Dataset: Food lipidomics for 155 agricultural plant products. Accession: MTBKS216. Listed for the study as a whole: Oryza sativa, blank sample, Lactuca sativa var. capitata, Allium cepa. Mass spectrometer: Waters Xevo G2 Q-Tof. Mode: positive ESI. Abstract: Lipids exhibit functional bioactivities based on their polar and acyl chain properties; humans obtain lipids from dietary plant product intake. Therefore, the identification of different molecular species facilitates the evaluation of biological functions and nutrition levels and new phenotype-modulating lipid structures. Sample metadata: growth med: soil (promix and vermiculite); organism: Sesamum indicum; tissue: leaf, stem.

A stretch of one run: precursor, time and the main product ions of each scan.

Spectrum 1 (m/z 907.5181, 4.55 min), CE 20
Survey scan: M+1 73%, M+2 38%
#Mass	abundance
569.200	100
629.222	80
570.203	50
630.227	38
907.524	33
597.194	27
571.202	24
598.201	18
631.222	18
628.227	12

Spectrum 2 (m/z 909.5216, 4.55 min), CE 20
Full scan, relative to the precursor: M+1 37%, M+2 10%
#Mass	abundance
569.205	100
630.225	79
570.210	79
629.227	53
631.229	48
571.208	38
570.184	34
598.208	24
572.192	21
909.531	21

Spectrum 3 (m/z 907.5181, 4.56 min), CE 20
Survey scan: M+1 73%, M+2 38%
#Mass	abundance
569.201	100
629.217	100
570.200	63
597.201	40
630.213	28
630.238	22
631.228	19
628.229	15
571.209	15
598.191	12

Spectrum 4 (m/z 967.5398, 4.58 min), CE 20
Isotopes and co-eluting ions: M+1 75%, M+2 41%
#Mass	abundance
643.205	100
967.533	54
644.209	41
689.239	40
603.242	27
602.245	22
690.245	22
645.217	17
602.222	16
615.188	16

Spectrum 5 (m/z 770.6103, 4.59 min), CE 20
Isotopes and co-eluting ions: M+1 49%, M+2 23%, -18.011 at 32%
#Mass	abundance
262.253	100
184.074	40
573.529	31
572.540	30
752.600	24
263.250	23
590.532	23
753.611	22
591.556	14
590.561	13

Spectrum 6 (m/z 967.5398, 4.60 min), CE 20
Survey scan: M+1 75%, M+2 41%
#Mass	abundance
643.202	100
644.201	52
967.545	35
689.255	35
602.245	31
603.244	19
645.202	17
690.265	15
691.244	13
615.211	11

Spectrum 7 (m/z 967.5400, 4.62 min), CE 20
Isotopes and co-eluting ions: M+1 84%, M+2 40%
#Mass	abundance
643.203	100
644.211	59
967.548	51
689.229	46
602.231	41
629.222	25
690.246	21
645.210	21
571.372	19
615.196	19

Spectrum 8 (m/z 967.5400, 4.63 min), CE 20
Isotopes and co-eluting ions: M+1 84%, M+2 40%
#Mass	abundance
643.198	100
689.231	83
602.251	62
967.538	54
644.209	51
644.185	49
691.244	35
645.204	30
690.248	29
603.248	27

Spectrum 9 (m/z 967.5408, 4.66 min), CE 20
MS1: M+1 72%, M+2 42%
#Mass	abundance
689.245	100
602.235	95
643.198	73
690.238	54
603.249	34
644.222	31
691.224	27
689.196	23
644.190	15
692.237	11

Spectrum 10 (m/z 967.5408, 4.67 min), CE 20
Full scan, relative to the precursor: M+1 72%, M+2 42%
#Mass	abundance
689.240	100
602.236	75
690.246	64
643.193	53
967.542	44
643.223	35
644.212	26
603.235	23
690.269	20
615.212	14

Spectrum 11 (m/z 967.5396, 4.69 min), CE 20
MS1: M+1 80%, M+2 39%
#Mass	abundance
689.245	100
602.241	75
690.243	54
967.543	54
643.188	51
603.242	45
691.238	27
629.214	24
643.226	22
604.244	22

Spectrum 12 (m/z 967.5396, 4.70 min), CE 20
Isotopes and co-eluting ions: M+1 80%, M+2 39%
#Mass	abundance
689.252	100
967.541	68
644.216	49
602.250	48
643.206	47
603.238	36
602.215	35
690.235	34
645.201	29
690.275	28

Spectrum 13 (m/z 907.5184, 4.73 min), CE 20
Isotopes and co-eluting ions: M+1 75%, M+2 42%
#Mass	abundance
629.221	100
569.200	83
630.220	49
628.213	45
570.202	43
631.215	22
907.515	20
541.206	18
571.202	17
601.228	11

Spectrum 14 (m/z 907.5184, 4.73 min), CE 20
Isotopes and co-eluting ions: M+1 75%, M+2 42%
#Mass	abundance
629.219	100
569.201	79
630.221	54
570.201	41
628.216	38
541.205	20
631.227	20
571.201	19
907.510	18
601.227	11

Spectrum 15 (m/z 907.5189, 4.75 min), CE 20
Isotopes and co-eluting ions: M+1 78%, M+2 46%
#Mass	abundance
629.219	100
569.201	69
630.222	46
570.202	37
628.212	34
631.221	19
571.205	17
541.208	15
907.516	13
880.534	9

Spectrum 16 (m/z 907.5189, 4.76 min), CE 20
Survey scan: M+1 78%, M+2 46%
#Mass	abundance
629.221	100
569.200	79
630.220	57
628.211	45
570.204	29
631.219	22
541.206	22
907.513	18
571.200	15
601.224	12

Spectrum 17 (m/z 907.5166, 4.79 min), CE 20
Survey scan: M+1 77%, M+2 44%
#Mass	abundance
629.221	100
569.206	70
630.220	57
628.204	38
570.200	29
628.236	20
907.508	20
570.226	20
631.238	17
541.214	15

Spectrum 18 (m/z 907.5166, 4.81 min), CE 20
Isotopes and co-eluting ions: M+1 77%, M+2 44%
#Mass	abundance
629.219	100
630.238	84
628.215	72
569.199	71
541.208	46
631.197	43
570.211	37
600.220	13
601.222	9
599.195	9

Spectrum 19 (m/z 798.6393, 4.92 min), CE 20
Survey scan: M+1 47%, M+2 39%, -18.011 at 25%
#Mass	abundance
262.252	100
618.586	49
600.573	44
184.073	38
263.251	36
780.624	29
280.259	21
602.580	21
781.634	20
601.567	16

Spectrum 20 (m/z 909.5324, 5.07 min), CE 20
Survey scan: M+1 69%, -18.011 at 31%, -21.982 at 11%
#Mass	abundance
613.229	100
614.229	50
615.220	28
909.520	18
630.227	17
891.531	17
571.208	15
553.194	14
553.219	13
615.248	11

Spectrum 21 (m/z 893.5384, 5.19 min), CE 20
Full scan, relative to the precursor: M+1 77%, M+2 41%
#Mass	abundance
555.223	100
615.242	89
556.225	52
616.245	47
614.237	39
893.542	37
583.218	27
557.223	26
617.246	21
584.220	13

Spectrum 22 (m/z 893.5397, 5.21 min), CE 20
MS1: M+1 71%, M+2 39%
#Mass	abundance
555.222	100
615.243	97
616.244	52
556.226	50
614.235	40
893.541	40
583.218	27
557.224	23
617.244	21
584.217	15

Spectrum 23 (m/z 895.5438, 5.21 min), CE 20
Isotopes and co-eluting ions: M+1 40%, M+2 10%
#Mass	abundance
556.225	100
616.244	94
615.240	83
555.223	72
557.224	55
617.244	48
895.542	35
584.220	23
583.216	22
614.237	20

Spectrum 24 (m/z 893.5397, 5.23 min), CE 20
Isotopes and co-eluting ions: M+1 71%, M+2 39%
#Mass	abundance
555.221	100
615.241	91
556.225	51
616.243	50
614.235	41
893.537	39
583.216	25
557.222	22
617.244	20
584.218	13

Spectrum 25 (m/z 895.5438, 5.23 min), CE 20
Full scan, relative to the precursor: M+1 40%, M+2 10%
#Mass	abundance
616.242	100
556.224	100
615.241	79
555.222	77
557.223	60
617.243	52
895.542	37
584.219	27
614.233	24
583.214	19

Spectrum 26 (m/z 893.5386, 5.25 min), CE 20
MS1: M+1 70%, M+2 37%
#Mass	abundance
615.243	100
555.222	97
616.244	52
556.224	50
614.236	47
893.539	41
583.218	26
557.224	23
617.244	20
584.221	14

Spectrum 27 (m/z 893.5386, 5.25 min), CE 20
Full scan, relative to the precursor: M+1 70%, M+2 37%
#Mass	abundance
555.221	100
615.241	97
616.243	53
556.224	50
614.235	48
893.539	41
583.216	26
557.223	23
617.244	21
584.220	13

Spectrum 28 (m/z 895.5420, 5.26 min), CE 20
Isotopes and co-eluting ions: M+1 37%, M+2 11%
#Mass	abundance
616.243	100
556.224	89
615.241	81
555.221	73
557.222	54
617.243	48
895.542	36
584.219	24
614.237	22
583.215	18

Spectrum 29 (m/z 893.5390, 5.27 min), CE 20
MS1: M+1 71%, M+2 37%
#Mass	abundance
615.240	100
555.222	98
616.244	54
614.235	51
556.225	50
893.539	44
583.217	26
557.223	24
617.244	20
584.220	14

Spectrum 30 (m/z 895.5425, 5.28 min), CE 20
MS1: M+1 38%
#Mass	abundance
616.242	100
556.226	92
615.241	79
555.222	72
557.224	54
617.243	51
895.543	36
584.219	28
614.235	24
558.227	18

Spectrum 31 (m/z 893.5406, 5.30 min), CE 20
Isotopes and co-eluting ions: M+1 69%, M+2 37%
#Mass	abundance
615.242	100
555.223	95
614.236	57
616.242	54
556.226	52
893.539	42
583.217	26
557.225	24
617.244	19
584.220	15

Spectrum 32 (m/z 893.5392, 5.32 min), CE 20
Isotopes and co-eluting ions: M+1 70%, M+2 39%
#Mass	abundance
615.241	100
555.221	90
614.236	58
616.242	52
556.224	51
893.537	41
583.217	24
617.245	21
557.224	20
584.214	15

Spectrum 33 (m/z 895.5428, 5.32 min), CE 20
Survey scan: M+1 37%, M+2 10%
#Mass	abundance
616.244	100
556.226	89
615.240	80
555.223	65
557.224	55
617.243	44
895.544	36
614.234	21
584.221	19
583.222	19

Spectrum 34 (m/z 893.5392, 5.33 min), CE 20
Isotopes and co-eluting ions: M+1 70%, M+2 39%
#Mass	abundance
555.223	100
615.241	97
616.245	51
614.236	50
556.225	50
893.543	44
583.217	27
557.226	22
617.245	21
584.218	16

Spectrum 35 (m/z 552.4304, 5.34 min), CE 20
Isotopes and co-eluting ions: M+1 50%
#Mass	abundance
119.088	100
105.072	81
121.104	66
121.098	58
107.087	56
157.097	54
185.126	54
145.094	51
460.372	47
177.166	39

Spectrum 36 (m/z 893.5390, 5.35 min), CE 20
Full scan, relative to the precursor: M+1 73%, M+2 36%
#Mass	abundance
615.242	100
555.223	96
616.243	56
556.225	49
614.235	49
893.538	46
583.216	23
617.242	23
557.223	17
584.222	12

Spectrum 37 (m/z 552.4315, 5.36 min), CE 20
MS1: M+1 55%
#Mass	abundance
358.264	100
133.100	67
105.072	61
145.102	59
460.372	57
183.120	57
147.119	55
119.082	49
107.084	49
159.121	48

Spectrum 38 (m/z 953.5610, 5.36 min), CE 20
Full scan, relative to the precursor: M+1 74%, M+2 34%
#Mass	abundance
629.224	100
630.225	64
588.257	59
953.556	44
589.255	24
631.225	23
615.248	18
601.236	15
675.267	15
821.514	12

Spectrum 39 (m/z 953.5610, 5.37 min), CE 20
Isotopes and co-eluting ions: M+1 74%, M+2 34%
#Mass	abundance
629.219	100
588.257	61
630.223	51
953.558	41
589.260	31
631.226	26
675.275	19
601.227	19
543.226	15
676.262	12

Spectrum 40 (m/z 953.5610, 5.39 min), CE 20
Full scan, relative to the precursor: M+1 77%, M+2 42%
#Mass	abundance
629.224	100
630.226	46
588.257	44
953.570	40
589.257	27
631.221	26
675.260	17
543.212	12
676.269	11
543.235	10

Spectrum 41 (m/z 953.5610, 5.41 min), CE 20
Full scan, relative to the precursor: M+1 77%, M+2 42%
#Mass	abundance
629.221	100
630.227	44
953.567	37
588.256	36
589.257	22
543.231	14
675.265	13
631.218	11
615.243	11
601.226	10

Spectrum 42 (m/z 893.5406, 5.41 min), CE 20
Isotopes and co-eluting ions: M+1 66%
#Mass	abundance
555.231	100
615.251	88
614.230	74
616.250	54
556.231	50
893.553	48
613.227	46
555.200	46
556.202	28
615.212	24

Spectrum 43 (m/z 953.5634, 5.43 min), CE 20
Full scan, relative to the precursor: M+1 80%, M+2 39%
#Mass	abundance
629.223	100
588.258	48
630.225	47
589.258	28
675.258	18
601.235	18
631.223	15
543.230	14
555.185	10
616.248	10

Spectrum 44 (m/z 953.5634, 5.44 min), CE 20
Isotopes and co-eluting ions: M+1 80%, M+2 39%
#Mass	abundance
629.222	100
630.230	53
953.553	37
631.227	28
866.551	22
588.277	22
589.255	21
543.225	21
588.250	20
907.518	14

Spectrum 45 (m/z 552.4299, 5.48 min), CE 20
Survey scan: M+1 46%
#Mass	abundance
145.104	100
107.085	72
460.355	69
133.100	64
157.102	48
123.118	43
253.188	43
147.116	39
183.111	38
460.382	38

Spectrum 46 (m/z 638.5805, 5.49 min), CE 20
#Mass	abundance
339.289	100
341.302	80
603.521	29
337.275	27
603.554	20
342.311	20
340.284	18
604.559	17
313.258	14
604.528	14

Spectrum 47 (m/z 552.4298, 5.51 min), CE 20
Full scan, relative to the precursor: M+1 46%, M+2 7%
#Mass	abundance
171.109	100
169.103	56
460.377	56
119.085	55
121.099	53
157.097	46
145.099	45
133.102	45
237.161	43
123.118	33

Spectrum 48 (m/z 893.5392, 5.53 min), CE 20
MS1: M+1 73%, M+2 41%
#Mass	abundance
615.240	100
614.235	91
555.223	71
616.241	46
556.225	38
893.532	23
557.223	19
617.241	12
481.189	6
482.184	5

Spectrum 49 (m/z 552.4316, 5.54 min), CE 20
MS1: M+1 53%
#Mass	abundance
142.072	100
183.121	82
157.097	78
147.119	71
173.136	59
105.068	56
119.084	54
140.115	51
159.119	47
121.098	44

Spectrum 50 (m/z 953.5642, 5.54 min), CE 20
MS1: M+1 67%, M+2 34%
#Mass	abundance
588.259	100
629.219	40
953.568	38
615.249	29
543.216	26
589.261	25
866.559	21
676.262	21
630.229	19
675.261	18

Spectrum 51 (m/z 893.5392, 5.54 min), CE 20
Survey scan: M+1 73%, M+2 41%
#Mass	abundance
614.236	100
615.241	100
555.224	71
616.241	49
556.225	39
557.224	20
893.538	19
617.242	15
481.190	6
482.192	3

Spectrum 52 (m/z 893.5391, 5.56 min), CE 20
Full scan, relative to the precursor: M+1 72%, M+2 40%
#Mass	abundance
614.236	100
615.241	91
555.223	63
616.240	48
556.223	37
557.218	19
893.539	18
617.245	15
481.183	7
557.245	4

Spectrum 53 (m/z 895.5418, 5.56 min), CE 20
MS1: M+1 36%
#Mass	abundance
615.239	100
616.240	80
556.226	63
555.223	54
614.236	49
617.242	38
557.226	27
895.548	11
618.241	9
558.229	8

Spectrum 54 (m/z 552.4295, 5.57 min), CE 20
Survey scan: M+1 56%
#Mass	abundance
207.159	100
243.200	93
460.318	78
187.148	69
133.062	57
183.117	51
145.098	50
173.135	47
119.090	45
255.205	41

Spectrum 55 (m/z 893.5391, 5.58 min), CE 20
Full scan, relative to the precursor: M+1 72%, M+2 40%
#Mass	abundance
614.236	100
615.240	95
555.222	70
616.242	47
556.223	35
893.542	18
557.224	17
617.242	16
481.188	7

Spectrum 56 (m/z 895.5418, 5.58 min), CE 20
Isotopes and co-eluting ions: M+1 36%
#Mass	abundance
615.240	100
616.241	77
556.223	50
614.238	43
555.224	38
617.244	33
557.223	32
895.541	13
558.231	7
482.183	5

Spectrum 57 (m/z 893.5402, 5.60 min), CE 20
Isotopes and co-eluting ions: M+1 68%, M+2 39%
#Mass	abundance
614.237	100
615.240	92
555.221	64
616.240	48
556.225	36
893.539	19
557.223	17
617.243	13
481.188	7

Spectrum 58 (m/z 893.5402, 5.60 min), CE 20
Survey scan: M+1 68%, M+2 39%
#Mass	abundance
615.241	100
614.236	98
555.222	61
616.243	50
556.224	29
893.538	23
557.224	16
617.244	14
481.187	7
482.189	3

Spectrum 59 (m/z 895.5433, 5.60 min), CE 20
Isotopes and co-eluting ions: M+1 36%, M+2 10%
#Mass	abundance
615.237	100
616.240	70
556.225	50
614.234	46
617.242	31
555.230	25
555.206	23
557.230	22
557.207	10
895.531	10

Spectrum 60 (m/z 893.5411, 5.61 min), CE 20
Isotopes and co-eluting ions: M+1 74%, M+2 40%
#Mass	abundance
614.235	100
615.237	99
555.222	63
616.240	56
556.228	35
893.536	23
557.222	15
617.244	15
481.183	7
582.196	4

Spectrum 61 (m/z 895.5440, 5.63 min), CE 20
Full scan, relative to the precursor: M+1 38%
#Mass	abundance
615.241	100
616.240	86
556.226	56
555.222	45
557.216	44
614.234	39
617.241	37
895.536	23
558.221	7
893.528	5

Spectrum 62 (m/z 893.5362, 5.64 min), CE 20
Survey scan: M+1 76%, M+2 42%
#Mass	abundance
615.238	100
614.234	78
555.220	62
616.237	43
556.234	21
893.543	15
556.211	14
557.232	12
617.250	7
557.203	5

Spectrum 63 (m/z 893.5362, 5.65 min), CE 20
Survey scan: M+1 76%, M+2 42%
#Mass	abundance
614.235	100
615.244	87
555.215	71
556.220	50
616.239	37
893.547	26
615.215	25
617.241	17
557.223	16
616.374	13

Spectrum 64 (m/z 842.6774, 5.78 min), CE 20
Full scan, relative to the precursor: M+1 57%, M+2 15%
#Mass	abundance
383.365	100
184.075	46
384.369	39
147.117	11
842.675	9
313.271	7
175.153	6
385.379	6
161.135	6
243.216	5

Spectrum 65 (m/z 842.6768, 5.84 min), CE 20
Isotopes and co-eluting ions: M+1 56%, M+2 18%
#Mass	abundance
383.368	100
184.075	60
384.357	20
384.383	16
109.105	8
175.148	7
163.162	6
355.697	6
243.214	5
161.136	5

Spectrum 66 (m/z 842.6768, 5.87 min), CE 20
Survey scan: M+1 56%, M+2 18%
#Mass	abundance
383.365	100
184.075	93
842.665	38
384.371	22
163.151	9
161.130	8
161.142	8
801.541	7
247.239	6
188.151	6

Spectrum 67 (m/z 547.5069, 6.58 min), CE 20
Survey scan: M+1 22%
#Mass	abundance
547.506	100
379.317	3
237.145	2
131.087	2
478.455	1
422.737	1
109.103	1
393.327	1
147.098	1
205.155	1

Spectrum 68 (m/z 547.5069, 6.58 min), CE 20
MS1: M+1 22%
#Mass	abundance
547.507	100
295.222	4
295.236	2
309.242	2
139.044	2
209.121	2
253.176	1
153.048	1
239.167	1
491.444	1

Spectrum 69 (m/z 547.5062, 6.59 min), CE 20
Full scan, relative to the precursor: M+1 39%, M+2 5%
#Mass	abundance
547.505	100
337.270	3
167.104	3
293.216	3
449.393	2
323.260	2
463.402	2
187.139	2
421.369	2
445.993	2

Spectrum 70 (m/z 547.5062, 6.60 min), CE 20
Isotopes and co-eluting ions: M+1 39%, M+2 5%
#Mass	abundance
547.507	100
499.488	11
183.089	8
239.148	5
219.129	3
183.105	2
225.142	2
149.116	1
157.107	1
254.178	1

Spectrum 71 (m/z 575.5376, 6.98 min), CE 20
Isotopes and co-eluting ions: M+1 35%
#Mass	abundance
575.539	100
167.200	2
223.130	2
139.044	2
195.109	1
253.183	1
175.152	1
407.367	1
109.099	1
206.154	1

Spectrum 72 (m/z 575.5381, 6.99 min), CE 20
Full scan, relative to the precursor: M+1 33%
#Mass	abundance
575.537	100
197.115	2
111.043	1
107.084	1
100.031	1
426.505	1
225.153	1
463.399	1
265.170	1
295.225	1

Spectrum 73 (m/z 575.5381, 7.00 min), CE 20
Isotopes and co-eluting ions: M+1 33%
#Mass	abundance
575.540	100
380.305	4
267.191	2
564.533	1
281.208	1
139.080	1
407.369	1
477.108	1
565.559	1
167.074	1

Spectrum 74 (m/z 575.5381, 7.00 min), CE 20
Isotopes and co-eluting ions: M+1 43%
#Mass	abundance
575.537	100
268.195	4
393.331	4
139.039	2
463.420	1
239.164	1
111.005	1
177.136	1
135.118	1
407.349	1

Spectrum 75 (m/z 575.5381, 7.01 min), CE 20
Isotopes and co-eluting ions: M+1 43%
#Mass	abundance
575.537	100
139.037	1
295.234	1
183.096	1
309.236	1
295.217	1
127.036	1
265.166	1
310.238	1
153.100	1

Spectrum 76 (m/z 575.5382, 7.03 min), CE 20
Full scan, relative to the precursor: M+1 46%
#Mass	abundance
575.537	100
337.258	1
352.282	1
203.181	1
421.374	1
127.041	1
179.104	1
393.325	1
309.239	1
267.183	1

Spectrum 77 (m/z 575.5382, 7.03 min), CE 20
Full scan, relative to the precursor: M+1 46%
#Mass	abundance
575.537	100
181.117	5
355.358	4
305.817	2
448.703	1
253.178	1
151.150	1
127.032	1
427.831	1
324.262	1

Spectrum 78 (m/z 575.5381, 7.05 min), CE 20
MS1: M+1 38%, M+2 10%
#Mass	abundance
575.536	100
139.041	1
281.218	1
266.193	1
252.170	1
225.148	1
337.283	1
215.183	1
295.233	1
127.042	1

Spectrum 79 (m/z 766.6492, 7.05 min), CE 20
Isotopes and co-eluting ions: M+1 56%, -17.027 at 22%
#Mass	abundance
191.107	100
151.071	66
151.079	61
189.091	51
121.104	32
217.121	32
217.135	31
107.085	31
191.177	31
419.365	24

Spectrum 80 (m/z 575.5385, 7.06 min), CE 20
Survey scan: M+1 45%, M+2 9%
#Mass	abundance
575.539	100
135.115	2
171.085	1
253.171	1
349.953	1
471.418	1
121.069	1
123.043	1
366.290	1
107.086	1

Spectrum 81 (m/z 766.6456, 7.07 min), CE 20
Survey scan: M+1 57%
#Mass	abundance
151.074	100
191.102	44
189.091	40
151.141	35
109.102	26
121.104	26
161.132	23
137.131	19
135.121	18
163.158	16

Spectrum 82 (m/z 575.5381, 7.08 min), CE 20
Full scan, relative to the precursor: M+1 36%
#Mass	abundance
575.536	100
253.173	1
111.011	1
225.148	1
209.121	1
323.256	1
349.258	1
139.042	1
393.315	1
337.259	1

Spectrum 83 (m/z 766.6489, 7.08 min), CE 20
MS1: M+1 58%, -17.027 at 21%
#Mass	abundance
151.078	100
191.105	68
109.102	63
213.165	47
217.124	34
271.168	34
287.196	30
123.119	24
149.133	23
749.603	16

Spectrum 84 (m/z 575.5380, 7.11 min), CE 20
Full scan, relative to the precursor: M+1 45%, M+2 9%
#Mass	abundance
575.540	100
267.196	2
463.398	1
281.205	1
352.298	1
163.113	1
491.457	1
226.152	1
139.039	1
478.419	1

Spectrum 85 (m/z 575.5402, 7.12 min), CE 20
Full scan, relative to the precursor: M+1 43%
#Mass	abundance
575.537	100
223.136	9
139.041	2
251.168	2
253.189	2
564.475	2
295.196	2
181.091	1
211.136	1
251.206	1

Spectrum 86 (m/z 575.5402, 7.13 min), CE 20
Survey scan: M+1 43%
#Mass	abundance
575.541	100
267.176	5
137.091	4
139.046	3
197.109	2
267.200	2
295.224	2
450.422	1
338.280	1
460.218	1

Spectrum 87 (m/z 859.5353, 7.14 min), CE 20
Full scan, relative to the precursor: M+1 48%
#Mass	abundance
859.540	100
857.524	12
857.558	4
709.476	3
246.043	2
708.494	1
314.111	1
658.079	1
398.238	1
707.456	1

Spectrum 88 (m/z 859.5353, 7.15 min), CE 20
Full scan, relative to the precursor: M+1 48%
#Mass	abundance
859.538	100
857.534	17
709.443	9
314.097	5
246.042	5
379.198	4
709.490	3
111.084	2
503.184	2
383.099	2

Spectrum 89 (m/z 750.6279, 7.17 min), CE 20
#Mass	abundance
151.076	100
191.108	49
137.131	34
135.118	28
205.126	28
225.163	27
615.485	24
750.638	22
149.131	21
121.100	19

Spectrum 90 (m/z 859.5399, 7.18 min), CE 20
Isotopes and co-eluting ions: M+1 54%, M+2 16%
#Mass	abundance
859.536	100
857.555	10
709.469	9
857.527	7
314.083	2
253.106	2
314.096	1
388.410	1
281.079	1
710.469	1

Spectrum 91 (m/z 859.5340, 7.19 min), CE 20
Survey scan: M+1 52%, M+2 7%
#Mass	abundance
859.532	100
857.528	6
857.572	3
710.458	3
707.457	2
486.892	2
708.464	2
857.489	2
246.043	2
247.032	1

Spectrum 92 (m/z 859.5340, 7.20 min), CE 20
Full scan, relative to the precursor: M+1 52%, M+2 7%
#Mass	abundance
859.538	100
857.539	12
629.724	6
709.446	4
857.493	3
314.056	2
857.442	2
449.212	2
710.469	2
273.194	2

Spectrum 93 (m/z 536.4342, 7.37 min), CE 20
#Mass	abundance
197.141	100
105.071	88
157.099	73
131.084	72
133.098	69
281.214	68
226.167	62
236.153	54
444.372	49
173.131	44

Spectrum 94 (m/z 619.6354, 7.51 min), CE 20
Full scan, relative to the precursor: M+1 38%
#Mass	abundance
111.117	100
125.135	42
187.145	17
139.151	17
169.198	14
604.565	12
167.168	10
208.168	6
575.532	6
112.856	6

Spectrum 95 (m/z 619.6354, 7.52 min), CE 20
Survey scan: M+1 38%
#Mass	abundance
111.122	100
125.131	97
139.151	28
183.209	22
111.110	18
123.113	13
111.097	13
353.091	12
182.190	7
112.126	7

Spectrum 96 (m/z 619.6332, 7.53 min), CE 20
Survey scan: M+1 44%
#Mass	abundance
111.114	100
111.121	82
139.150	33
125.125	20
125.142	17
241.160	15
112.124	14
187.146	13
123.116	13
125.134	12

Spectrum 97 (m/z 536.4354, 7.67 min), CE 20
#Mass	abundance
119.087	100
121.101	80
147.115	65
444.375	64
177.165	64
133.100	57
137.133	52
145.102	51
105.073	48
159.116	43

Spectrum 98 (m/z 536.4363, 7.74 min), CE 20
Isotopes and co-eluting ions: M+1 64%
#Mass	abundance
121.103	100
105.067	88
119.085	87
444.374	76
209.137	75
157.099	64
123.111	61
147.122	52
119.077	52
161.134	51

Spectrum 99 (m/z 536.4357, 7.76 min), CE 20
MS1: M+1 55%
#Mass	abundance
121.102	100
161.130	100
171.118	98
133.099	95
119.083	80
107.085	61
145.101	57
159.116	50
185.132	45
444.363	45

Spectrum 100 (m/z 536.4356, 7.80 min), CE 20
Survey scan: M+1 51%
#Mass	abundance
241.206	100
109.100	90
147.117	83
119.084	74
162.139	68
107.086	66
133.101	62
145.101	58
173.132	54
161.133	48

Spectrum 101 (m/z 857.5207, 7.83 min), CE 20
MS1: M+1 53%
#Mass	abundance
857.521	100
855.506	18
312.007	8
244.037	6
314.105	4
449.159	2
310.009	2
840.506	2
380.079	1
247.040	1

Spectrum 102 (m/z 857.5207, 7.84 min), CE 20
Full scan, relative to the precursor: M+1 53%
#Mass	abundance
857.517	100
855.518	12
246.031	4
244.043	2
312.109	2
314.113	2
300.090	2
312.010	1
246.047	1
523.331	1

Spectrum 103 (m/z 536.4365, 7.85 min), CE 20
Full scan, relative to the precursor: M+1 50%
#Mass	abundance
105.071	100
171.120	93
185.130	90
173.143	89
173.132	87
133.099	73
107.083	62
121.104	59
199.142	58
195.118	57

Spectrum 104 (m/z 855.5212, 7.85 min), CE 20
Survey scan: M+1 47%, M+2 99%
#Mass	abundance
855.518	100
244.039	4
312.097	2
723.872	2
380.082	2
610.095	2
203.108	1
312.112	1
310.015	1
245.045	1

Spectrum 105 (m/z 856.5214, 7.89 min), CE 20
#Mass	abundance
856.530	100
382.166	10
246.037	6
246.048	5
378.040	4
244.046	4
175.973	3
312.012	3
381.152	2
203.111	2

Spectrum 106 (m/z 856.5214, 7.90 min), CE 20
#Mass	abundance
856.525	100
246.046	9
314.109	6
310.016	4
407.275	4
203.102	3
558.876	2
583.255	2
312.078	2
561.497	2

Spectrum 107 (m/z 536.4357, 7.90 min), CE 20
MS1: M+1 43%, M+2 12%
#Mass	abundance
242.197	100
145.103	100
119.078	82
171.118	64
173.136	59
135.117	46
147.127	34
105.068	34
159.119	33
159.130	30

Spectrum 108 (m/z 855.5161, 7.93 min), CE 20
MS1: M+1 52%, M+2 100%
#Mass	abundance
855.513	100
244.033	6
184.078	4
600.918	3
381.164	3
365.141	2
771.603	2
313.010	2
392.159	2
773.606	2

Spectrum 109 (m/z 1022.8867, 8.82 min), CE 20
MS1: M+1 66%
#Mass	abundance
151.075	100
191.108	95
749.610	45
151.081	38
271.243	33
135.115	30
750.591	27
203.177	24
750.621	22
205.132	17

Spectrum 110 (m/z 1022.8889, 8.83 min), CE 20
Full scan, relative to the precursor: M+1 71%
#Mass	abundance
151.076	100
191.108	62
749.608	59
205.128	31
135.120	27
750.644	22
163.145	19
202.161	15
149.133	15
219.139	14

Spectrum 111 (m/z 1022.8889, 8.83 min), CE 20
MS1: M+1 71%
#Mass	abundance
151.074	100
749.619	87
149.131	37
191.095	29
191.111	29
271.233	28
187.143	24
109.097	20
205.119	19
177.163	18

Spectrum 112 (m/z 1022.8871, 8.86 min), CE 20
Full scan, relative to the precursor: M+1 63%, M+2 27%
#Mass	abundance
749.615	100
151.071	62
151.081	61
191.109	58
750.621	45
109.102	35
203.178	29
149.135	26
121.101	24
165.089	23

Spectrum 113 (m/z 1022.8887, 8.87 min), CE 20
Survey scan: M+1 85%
#Mass	abundance
151.076	100
750.608	81
191.106	71
749.612	50
109.100	36
243.130	31
271.232	27
149.131	27
749.653	25
205.122	21

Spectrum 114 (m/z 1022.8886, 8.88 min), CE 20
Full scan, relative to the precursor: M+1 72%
#Mass	abundance
749.603	100
191.108	95
151.077	88
149.134	49
750.621	27
177.164	24
109.106	22
205.122	21
750.668	20
203.178	19

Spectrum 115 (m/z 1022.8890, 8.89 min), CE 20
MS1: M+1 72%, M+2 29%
#Mass	abundance
151.074	100
749.621	71
109.099	43
191.109	41
205.114	29
149.138	26
735.414	23
163.148	23
206.127	23
121.105	21

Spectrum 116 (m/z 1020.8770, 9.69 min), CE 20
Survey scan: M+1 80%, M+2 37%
#Mass	abundance
747.604	100
191.110	59
151.074	50
1020.884	38
151.081	35
198.129	31
231.220	27
231.207	24
201.162	23
149.136	23

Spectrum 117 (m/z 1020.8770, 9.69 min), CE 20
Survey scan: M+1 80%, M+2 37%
#Mass	abundance
151.075	100
747.613	68
123.119	36
203.128	30
748.631	28
541.404	28
255.211	27
163.150	26
109.101	24
137.134	23

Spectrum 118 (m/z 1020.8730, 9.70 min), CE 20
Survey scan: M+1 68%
#Mass	abundance
151.073	100
747.604	72
163.148	44
748.615	44
109.103	40
135.119	38
151.080	35
138.120	33
149.132	32
231.133	32
